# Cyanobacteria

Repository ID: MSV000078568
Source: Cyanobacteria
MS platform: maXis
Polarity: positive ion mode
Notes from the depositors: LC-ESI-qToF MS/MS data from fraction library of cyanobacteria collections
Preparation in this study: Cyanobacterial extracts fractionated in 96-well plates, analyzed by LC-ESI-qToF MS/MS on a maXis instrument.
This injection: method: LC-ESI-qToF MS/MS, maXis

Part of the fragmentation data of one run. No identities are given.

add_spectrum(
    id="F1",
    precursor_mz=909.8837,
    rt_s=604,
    mz=[226.951,230.966,268.209,312.679,362.924,383.128,429.298,430.911,434.401,488.347,498.899,511.232,522.595,550.271,624.367,711.822,761.394,846.276,858.895,869.376,906.697,907.752],
    intensity=[999,355,463,396,413,454,372,512,429,388,495,396,801,495,396,372,363,363,372,388,463,388]
)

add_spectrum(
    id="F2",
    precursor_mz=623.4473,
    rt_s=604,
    mz=[201.099,311.293,432.719,435.215,436.225,463.216,478.234,523.593,535.097,535.238,535.268,539.223,547.266,549.245,550.260,564.272,565.275,589.404,608.427,621.427,621.625,623.454],
    intensity=[157,211,162,270,179,177,288,177,154,333,233,151,162,276,393,999,404,182,162,273,493,188]
)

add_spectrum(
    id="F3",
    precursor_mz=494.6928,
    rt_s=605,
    mz=[90.976,217.193,226.949,241.279,242.284,259.166,268.992,270.313,288.688,294.246,331.224,347.286,362.924,427.762,456.318,472.400,475.901,489.901,491.894,491.929,492.485,492.542],
    intensity=[449,394,999,486,935,422,367,816,495,394,385,385,376,550,477,440,431,422,403,394,376,916]
)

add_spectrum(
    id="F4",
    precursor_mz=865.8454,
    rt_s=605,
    mz=[84.990,190.987,203.147,292.197,315.189,325.190,354.419,375.185,375.802,379.193,387.024,421.069,471.135,479.271,561.431,581.283,655.269,683.502,707.570,795.519,862.692,863.536],
    intensity=[500,447,500,500,468,458,885,458,479,531,635,458,551,500,624,593,676,468,468,458,999,510]
)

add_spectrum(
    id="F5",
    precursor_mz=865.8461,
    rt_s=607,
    mz=[226.949,322.076,356.215,385.235,388.855,394.782,407.177,583.260,596.234,611.465,679.419,724.529,728.794,728.873,795.520,800.942,837.471,861.679,862.562,862.664,863.567,863.673],
    intensity=[871,521,531,797,659,627,574,659,531,616,595,595,553,531,574,648,648,999,733,776,606,701]
)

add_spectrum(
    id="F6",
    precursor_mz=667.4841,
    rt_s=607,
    mz=[125.937,142.156,188.116,358.333,405.232,433.228,479.247,480.246,521.291,547.267,565.293,566.285,578.283,579.299,580.302,581.306,607.296,636.909,664.424,664.941,665.423,665.481],
    intensity=[204,236,228,201,204,193,492,354,318,252,224,350,240,763,877,999,228,201,330,220,452,216]
)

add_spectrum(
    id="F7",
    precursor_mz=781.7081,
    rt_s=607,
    mz=[125.023,132.067,236.148,245.117,360.098,372.159,396.270,397.139,413.242,474.420,480.548,495.290,497.212,551.471,651.368,652.371,653.373,737.499,750.562,752.601,777.584,778.592],
    intensity=[107,105,118,118,111,109,133,142,116,173,157,205,116,111,999,295,153,107,116,125,107,275]
)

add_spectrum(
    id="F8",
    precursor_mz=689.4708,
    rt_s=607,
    mz=[125.932,226.950,254.133,280.898,282.217,443.384,543.271,555.249,560.828,579.294,587.257,597.264,598.257,599.259,601.283,602.283,603.295,613.246,626.258,656.852,686.563,686.599],
    intensity=[262,429,252,268,262,298,318,278,273,293,363,262,338,560,999,863,373,293,262,268,293,389]
)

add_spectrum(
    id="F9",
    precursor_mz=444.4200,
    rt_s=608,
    mz=[106.002,224.965,239.111,240.029,240.902,242.935,243.937,271.038,290.225,295.786,306.889,357.716,359.030,373.177,401.751,403.284,408.793,412.243,435.350,436.066,441.259,441.299],
    intensity=[683,710,631,657,749,670,618,592,710,683,999,592,565,552,631,736,552,618,881,604,565,815]
)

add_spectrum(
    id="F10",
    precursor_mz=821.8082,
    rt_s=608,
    mz=[175.148,197.023,226.954,337.054,362.931,407.362,437.371,488.423,515.917,522.842,583.232,639.111,665.386,721.405,722.396,722.440,779.487,785.576,786.037,818.492,819.520,819.573],
    intensity=[732,676,859,746,746,690,661,999,676,732,676,717,676,774,802,760,845,704,732,717,676,746]
)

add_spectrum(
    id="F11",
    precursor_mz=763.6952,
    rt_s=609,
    mz=[133.103,236.148,292.960,293.222,356.144,392.260,392.312,422.303,472.366,474.377,495.286,508.405,522.590,526.377,603.427,734.608,749.536,750.588,759.441,759.511,760.515,761.596],
    intensity=[624,419,397,411,382,411,455,492,506,419,999,551,610,448,521,470,485,492,389,470,551,565]
)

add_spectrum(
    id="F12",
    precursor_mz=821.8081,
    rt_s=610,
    mz=[199.022,218.924,224.136,226.950,291.229,306.176,324.007,389.298,469.378,522.595,628.387,675.391,731.988,773.970,787.571,800.647,817.636,818.446,818.561,818.647,819.488,819.570],
    intensity=[252,252,299,999,237,262,237,237,283,304,242,237,237,304,283,283,273,324,288,546,376,407]
)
